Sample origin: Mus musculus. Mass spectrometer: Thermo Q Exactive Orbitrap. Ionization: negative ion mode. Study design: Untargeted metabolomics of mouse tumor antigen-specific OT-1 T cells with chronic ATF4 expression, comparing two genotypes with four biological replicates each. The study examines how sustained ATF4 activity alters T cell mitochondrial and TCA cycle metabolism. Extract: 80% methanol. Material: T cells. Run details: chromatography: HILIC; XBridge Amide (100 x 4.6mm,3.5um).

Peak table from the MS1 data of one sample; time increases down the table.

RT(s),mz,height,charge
413,513.9947,7.1e4,-
413,517.3240,7.0e4,-
413,277.0960,6.6e4,-
413,425.6564,6.4e4,-
413,542.4933,6.4e4,-
413,596.4963,6.3e4,-
413,543.4915,6.1e4,-
413,128.0248,5.7e4,-
413,295.0855,5.6e4,-
413,481.3231,5.6e4,-
413,196.0380,5.3e4,-
413,641.6648,5.1e4,-
413,126.9360,5.0e4,-
413,213.0170,4.9e4,-
413,128.0108,4.4e4,-
413,139.0170,3.7e4,-
415,128.0303,3.4e5,-
415,80.9751,2.6e5,-
415,490.4890,2.0e5,-
415,165.0226,1.6e5,-
415,149.0251,1.3e5,-
415,152.0486,1.3e5,-
415,196.0559,1.2e5,-
415,110.9854,1.2e5,-
415,197.0222,1.2e5,-
415,128.0184,9.6e4,-
415,103.0035,9.6e4,-
415,128.1869,9.1e4,-
415,176.9525,7.3e4,-
415,186.0352,7.1e4,-
415,213.0880,6.9e4,-
415,444.6561,6.9e4,-
415,171.0411,6.5e4,-
415,152.9960,6.3e4,-
415,235.0490,6.1e4,-
415,279.0389,5.9e4,-
415,463.6558,5.6e4,-
415,302.0661,4.8e4,-
415,201.9674,2.9e4,-
417,151.0400,4.6e5,-
417,112.9856,4.2e5,-
417,163.0401,3.8e5,-
417,176.0386,1.2e5,-
417,180.0433,8.9e4,-
417,228.1241,8.3e4,-
417,137.9964,6.7e4,-
417,269.0808,6.1e4,-
417,214.1448,5.9e4,-
417,216.9053,5.5e4,-
417,127.8828,5.4e4,-
417,236.1171,4.5e4,-
417,167.0295,3.4e4,-
418,128.0308,3.9e5,-
418,115.0037,2.8e5,-
418,192.0666,2.7e5,-
418,135.0121,2.4e5,-
418,241.1193,1.3e5,-
418,186.0771,1.2e5,-
418,164.0353,1.1e5,-
418,147.0122,8.9e4,-
418,146.8668,5.5e4,-
418,173.0569,4.5e4,-
420,88.0043,4.9e5,-
420,227.1400,3.1e5,-
420,225.0879,3.0e5,-
420,157.0366,2.1e5,-
420,129.0325,1.9e5,-
420,227.1036,1.8e5,-
420,199.0724,1.7e5,-
420,130.9572,1.6e5,-
420,206.0821,1.5e5,-
420,112.8959,1.5e5,-
420,129.0607,1.0e5,-
420,131.0764,8.0e4,-
420,112.0152,6.3e4,-
420,256.2362,4.7e4,-
420,152.0352,4.0e4,-
420,170.0458,3.7e4,-
422,132.0124,4.9e5,-
422,92.0346,4.5e5,-
422,147.0662,3.8e5,-
422,94.9251,3.7e5,-
422,129.0193,2.1e5,-
422,162.8391,1.9e5,-
422,160.8420,1.6e5,-
422,174.0771,1.2e5,-
422,151.0262,1.1e5,-
422,118.9694,1.0e5,-
422,130.8891,8.9e4,-
422,211.0723,8.7e4,-
422,185.0566,8.6e4,-
422,220.9708,8.3e4,-
422,128.0515,7.7e4,-
422,110.0247,7.3e4,-
422,99.0451,7.2e4,-
422,184.0614,5.7e4,-
422,146.0822,5.6e4,-
422,130.1040,5.5e4,-
422,156.0302,5.3e4,-
422,146.0248,4.4e4,-
422,189.0881,4.4e4,-
422,77.0155,3.9e4,-
422,128.0142,3.4e4,-
423,129.0507,1.0e5,-
423,225.1243,9.5e4,-
423,121.0249,6.7e4,-
423,129.0954,4.5e4,-
423,214.1085,4.4e4,-
423,222.9681,4.4e4,-
425,89.0013,4.4e5,-
425,130.0819,3.2e5,-
425,158.0459,1.2e5,-
425,182.8344,8.6e4,-
425,166.8604,8.2e4,-
425,154.0510,8.2e4,-
425,169.9918,5.2e4,-
427,199.8049,5.2e5,-
427,218.0668,5.1e5,-
427,71.0139,2.5e5,-
427,215.1287,1.1e5,-
427,229.0483,1.1e5,-
427,181.0717,1.1e5,-
427,201.8019,1.1e5,-
427,128.0198,6.8e4,-
427,72.9932,6.1e4,-
427,172.0307,4.6e4,-
427,213.0044,4.6e4,-
428,164.9540,5.2e5,-
428,148.9800,3.9e5,-
428,115.0205,2.6e5,-
428,190.0721,1.4e5,-
428,149.0456,1.4e5,-
428,220.1188,9.6e4,-
428,133.0142,9.3e4,-
428,157.0273,9.3e4,-
428,88.3354,9.1e4,-
428,88.3351,7.7e4,-
428,112.0233,7.3e4,-
428,243.9682,7.2e4,-
428,185.0122,7.2e4,-
428,223.0082,6.7e4,-
428,168.8575,5.6e4,-
428,176.0465,5.0e4,-
430,147.0299,2.4e5,-
430,173.0041,2.0e5,-
430,221.1030,1.6e5,-
430,131.0600,1.2e5,-
430,219.0872,1.0e5,-
430,124.9634,7.4e4,-
430,146.0540,5.2e4,-
432,88.9361,4.7e5,-
432,201.0880,2.3e5,-
432,135.0270,2.1e5,-
432,213.1244,1.5e5,-
432,307.1119,1.2e5,-
432,775.9087,1.2e5,-
432,103.0035,1.1e5,-
432,188.9995,1.1e5,-
432,99.0087,9.7e4,-
432,134.0540,7.2e4,-
432,211.1087,5.7e4,-
433,136.8915,5.4e5,-
433,130.0822,3.6e5,-
433,135.8947,2.2e5,-
433,184.8316,9.6e4,-
433,153.0304,7.4e4,-
433,189.0404,6.5e4,-
433,172.9858,5.6e4,-
435,80.9751,5.4e5,-
435,82.9722,1.8e5,-
435,132.9001,8.0e4,-
437,142.9751,2.4e5,-
437,127.0012,2.4e5,-
437,131.0841,1.6e5,-
437,159.0774,1.4e5,-
437,146.0822,8.0e4,-
437,255.1348,6.4e4,-
437,89.0700,4.8e4,-
437,186.0353,4.2e4,-
437,255.1712,4.2e4,-
438,129.9310,3.6e4,-
438,130.1081,3.5e4,-
440,129.0506,1.2e5,-
440,116.0670,1.0e5,-
440,121.0389,6.9e4,-
440,130.0702,6.2e4,-
442,215.1286,1.4e5,-
442,90.0307,8.8e4,-
442,215.0328,8.6e4,-
442,208.0285,7.8e4,-
442,193.0981,7.1e4,-
442,223.0723,5.8e4,-
442,271.0512,4.8e4,-
442,129.0949,4.7e4,-
442,214.1447,4.6e4,-
442,170.0823,3.9e4,-
442,116.0574,2.8e4,-
443,117.0557,5.5e5,-
443,217.1192,7.7e4,-
443,110.9854,5.8e4,-
